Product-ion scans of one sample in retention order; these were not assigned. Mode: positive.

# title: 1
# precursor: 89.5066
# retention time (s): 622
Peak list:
#1 (55.9347 : 464)
#2 (56.9651 : 1000)
#3 (57.9351 : 135)
#4 (66.8954 : 49)
#5 (72.9370 : 126)
#6 (73.0963 : 56)

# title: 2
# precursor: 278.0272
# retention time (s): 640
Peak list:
#1 (51.0234 : 15)
#2 (55.9348 : 17)
#3 (56.9651 : 1000)
#4 (57.0704 : 14)
#5 (73.9914 : 55)
#6 (74.9754 : 32)
#7 (80.9480 : 14)
#8 (92.0016 : 23)
#9 (101.9321 : 10)
#10 (184.0283 : 11)
#11 (213.9843 : 39)
#12 (231.9951 : 460)
#13 (232.9988 : 19)
#14 (236.0712 : 96)
#15 (249.9794 : 11)
#16 (250.0058 : 476)
#17 (251.0080 : 32)
#18 (255.0112 : 118)
#19 (273.0213 : 41)

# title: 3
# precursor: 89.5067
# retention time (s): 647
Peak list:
#1 (54.9379 : 62)
#2 (55.9347 : 393)
#3 (56.9651 : 1000)
#4 (57.9352 : 362)
#5 (72.0414 : 48)
#6 (72.9371 : 211)

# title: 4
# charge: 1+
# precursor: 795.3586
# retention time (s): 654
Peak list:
#1 (80.1162 : 22)
#2 (86.0964 : 121)
#3 (91.9230 : 150)
#4 (124.9999 : 32)
#5 (131.0547 : 23)
#6 (136.1254 : 24)
#7 (138.0125 : 27)
#8 (184.0736 : 118)
#9 (409.1753 : 1000)
#10 (410.1769 : 123)
#11 (518.9450 : 25)
#12 (539.7372 : 30)
#13 (795.3564 : 34)

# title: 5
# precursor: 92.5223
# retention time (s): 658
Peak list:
#1 (52.0186 : 399)
#2 (54.0674 : 47)
#3 (59.9306 : 1000)
#4 (60.9582 : 127)
#5 (61.9281 : 125)
#6 (62.9291 : 84)

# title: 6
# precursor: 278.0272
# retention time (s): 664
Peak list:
#1 (51.0233 : 24)
#2 (55.9347 : 14)
#3 (56.9651 : 1000)
#4 (57.0702 : 19)
#5 (71.9519 : 11)
#6 (73.9914 : 46)
#7 (74.9754 : 42)
#8 (92.0019 : 25)
#9 (92.9858 : 31)
#10 (149.0235 : 18)
#11 (187.0281 : 16)
#12 (213.9846 : 32)
#13 (231.9953 : 487)
#14 (232.9976 : 26)
#15 (236.0718 : 87)
#16 (237.0752 : 19)
#17 (250.0058 : 501)
#18 (251.0090 : 36)
#19 (255.0112 : 109)
#20 (268.0163 : 20)
#21 (273.0217 : 57)

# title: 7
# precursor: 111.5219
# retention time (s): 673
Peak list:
#1 (53.8995 : 59)
#2 (57.9351 : 1000)
#3 (59.9305 : 466)
#4 (91.9227 : 127)
#5 (103.1432 : 61)

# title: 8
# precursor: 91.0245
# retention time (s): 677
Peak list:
#1 (52.0185 : 70)
#2 (56.9652 : 1000)
#3 (57.9351 : 569)
#4 (59.9306 : 294)

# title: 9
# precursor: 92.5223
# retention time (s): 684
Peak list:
#1 (52.0186 : 386)
#2 (58.9611 : 36)
#3 (59.9306 : 1000)
#4 (60.9579 : 84)
#5 (61.9282 : 187)
#6 (62.9294 : 53)
#7 (77.8959 : 39)

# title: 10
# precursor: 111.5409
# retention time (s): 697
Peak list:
#1 (57.9352 : 1000)
#2 (59.9307 : 497)
#3 (82.9257 : 44)
#4 (85.0456 : 41)
#5 (88.0052 : 47)
#6 (91.9208 : 52)
#7 (91.9256 : 104)
#8 (98.9350 : 48)

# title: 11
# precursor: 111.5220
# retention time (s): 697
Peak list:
#1 (57.9351 : 1000)
#2 (59.9306 : 454)
#3 (61.3439 : 46)
#4 (63.5309 : 41)
#5 (63.6965 : 43)
#6 (64.8074 : 48)
#7 (65.8369 : 44)
#8 (77.2407 : 43)

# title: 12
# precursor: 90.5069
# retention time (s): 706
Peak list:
#1 (55.9348 : 203)
#2 (56.9652 : 1000)
#3 (57.9352 : 922)
#4 (59.9306 : 172)
#5 (72.9372 : 102)
#6 (78.0975 : 43)

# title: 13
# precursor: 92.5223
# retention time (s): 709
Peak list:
#1 (52.0186 : 339)
#2 (53.9703 : 29)
#3 (59.9305 : 1000)
#4 (60.9307 : 43)
#5 (60.9578 : 80)
#6 (61.9281 : 225)
#7 (62.9292 : 62)
#8 (75.0234 : 38)

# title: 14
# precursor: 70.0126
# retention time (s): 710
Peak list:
#1 (56.9651 : 1000)

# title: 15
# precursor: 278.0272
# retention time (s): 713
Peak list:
#1 (51.0234 : 32)
#2 (55.0547 : 20)
#3 (56.9651 : 1000)
#4 (74.9752 : 27)
#5 (109.8467 : 23)
#6 (149.0225 : 31)
#7 (213.9847 : 24)
#8 (231.9951 : 460)
#9 (236.0712 : 55)
#10 (250.0058 : 421)
#11 (251.0095 : 43)
#12 (255.0113 : 105)

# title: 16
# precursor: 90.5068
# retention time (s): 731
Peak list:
#1 (55.9348 : 86)
#2 (56.9651 : 1000)
#3 (57.9351 : 996)
#4 (59.9306 : 265)
#5 (72.9372 : 109)
#6 (85.1183 : 43)

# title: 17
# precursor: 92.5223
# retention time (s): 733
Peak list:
#1 (52.0186 : 311)
#2 (55.9569 : 30)
#3 (59.9305 : 1000)
#4 (60.9580 : 47)
#5 (61.9280 : 190)
#6 (62.9293 : 48)
#7 (76.9280 : 34)

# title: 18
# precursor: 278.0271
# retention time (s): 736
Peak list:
#1 (51.0233 : 44)
#2 (56.9651 : 1000)
#3 (57.0701 : 30)
#4 (64.0569 : 19)
#5 (67.9664 : 22)
#6 (73.9914 : 95)
#7 (81.0698 : 32)
#8 (98.0923 : 22)
#9 (167.0863 : 34)
#10 (213.9837 : 30)
#11 (231.9948 : 494)
#12 (236.0712 : 107)
#13 (250.0056 : 463)
#14 (251.0705 : 40)
#15 (255.0107 : 116)

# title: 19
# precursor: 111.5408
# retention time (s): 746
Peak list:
#1 (50.5191 : 29)
#2 (57.9351 : 1000)
#3 (59.9305 : 479)

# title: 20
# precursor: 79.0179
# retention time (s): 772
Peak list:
#1 (50.0155 : 36)
#2 (50.2778 : 27)
#3 (51.0234 : 43)
#4 (53.0026 : 1000)
#5 (53.0389 : 77)
#6 (53.9979 : 34)
#7 (55.0182 : 163)
#8 (55.8977 : 29)
#9 (56.9652 : 243)
#10 (59.9306 : 33)
#11 (61.0111 : 66)
#12 (63.9979 : 291)
#13 (65.5124 : 35)
#14 (67.5136 : 29)
#15 (69.4622 : 32)
#16 (79.0212 : 282)

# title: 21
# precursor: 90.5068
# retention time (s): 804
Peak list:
#1 (55.9347 : 48)
#2 (56.9651 : 585)
#3 (57.9351 : 1000)
#4 (59.0093 : 31)
#5 (59.9305 : 249)
#6 (75.8761 : 41)

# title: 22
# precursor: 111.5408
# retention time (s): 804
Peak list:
#1 (51.0163 : 27)
#2 (57.9351 : 1000)
#3 (59.9305 : 374)
#4 (74.9376 : 43)

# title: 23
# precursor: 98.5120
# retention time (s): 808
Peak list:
#1 (56.9651 : 1000)
#2 (57.9352 : 629)
#3 (65.8912 : 74)
#4 (66.0961 : 63)

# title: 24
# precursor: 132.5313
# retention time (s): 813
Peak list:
#1 (57.9351 : 1000)
#2 (59.9305 : 654)
#3 (61.9281 : 50)
#4 (76.9330 : 25)
#5 (115.9642 : 257)
#6 (116.9720 : 281)
#7 (117.9599 : 178)
#8 (118.9674 : 196)

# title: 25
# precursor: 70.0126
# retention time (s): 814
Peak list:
#1 (53.0024 : 59)
#2 (56.9651 : 1000)

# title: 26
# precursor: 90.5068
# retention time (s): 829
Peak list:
#1 (55.9347 : 58)
#2 (56.9652 : 329)
#3 (57.9351 : 1000)
#4 (58.0158 : 23)
#5 (59.9305 : 298)
#6 (66.9241 : 22)
#7 (72.0809 : 33)
#8 (74.9377 : 25)

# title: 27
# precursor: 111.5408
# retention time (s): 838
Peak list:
#1 (52.0742 : 27)
#2 (57.9351 : 1000)
#3 (59.9306 : 440)
#4 (74.9379 : 39)
#5 (91.9234 : 182)

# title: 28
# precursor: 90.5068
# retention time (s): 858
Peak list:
#1 (50.0154 : 30)
#2 (55.9347 : 115)
#3 (56.9651 : 325)
#4 (57.9351 : 1000)
#5 (59.9305 : 424)
#6 (65.0385 : 30)
#7 (69.9646 : 22)
#8 (72.9370 : 29)

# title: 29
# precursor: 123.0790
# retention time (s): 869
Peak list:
#1 (50.0155 : 45)
#2 (56.9651 : 1000)
#3 (79.0544 : 42)
#4 (82.0526 : 646)

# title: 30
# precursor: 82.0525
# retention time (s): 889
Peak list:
#1 (53.0026 : 44)
#2 (54.0342 : 1000)
#3 (56.0498 : 917)
#4 (56.9651 : 634)

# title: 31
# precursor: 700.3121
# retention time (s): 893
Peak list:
#1 (60.0811 : 25)
#2 (71.0731 : 22)
#3 (86.0964 : 115)
#4 (98.9841 : 27)
#5 (104.1070 : 13)
#6 (124.9998 : 82)
#7 (184.0733 : 292)
#8 (337.2743 : 19)
#9 (659.2869 : 1000)
#10 (660.2902 : 302)

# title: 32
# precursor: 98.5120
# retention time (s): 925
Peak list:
#1 (55.0311 : 23)
#2 (56.0497 : 40)
#3 (56.9652 : 55)
#4 (57.0451 : 1000)
#5 (57.9351 : 111)
#6 (58.0289 : 25)
#7 (86.0840 : 30)

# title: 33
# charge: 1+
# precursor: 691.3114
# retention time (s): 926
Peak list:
#1 (86.0963 : 328)
#2 (110.9840 : 63)
#3 (120.9335 : 66)
#4 (125.0000 : 106)
#5 (139.0417 : 56)
#6 (151.1018 : 66)
#7 (184.0730 : 534)
#8 (639.7503 : 63)
#9 (691.3117 : 1000)

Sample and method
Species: Homo sapiens
Mass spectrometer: Q Exactive
This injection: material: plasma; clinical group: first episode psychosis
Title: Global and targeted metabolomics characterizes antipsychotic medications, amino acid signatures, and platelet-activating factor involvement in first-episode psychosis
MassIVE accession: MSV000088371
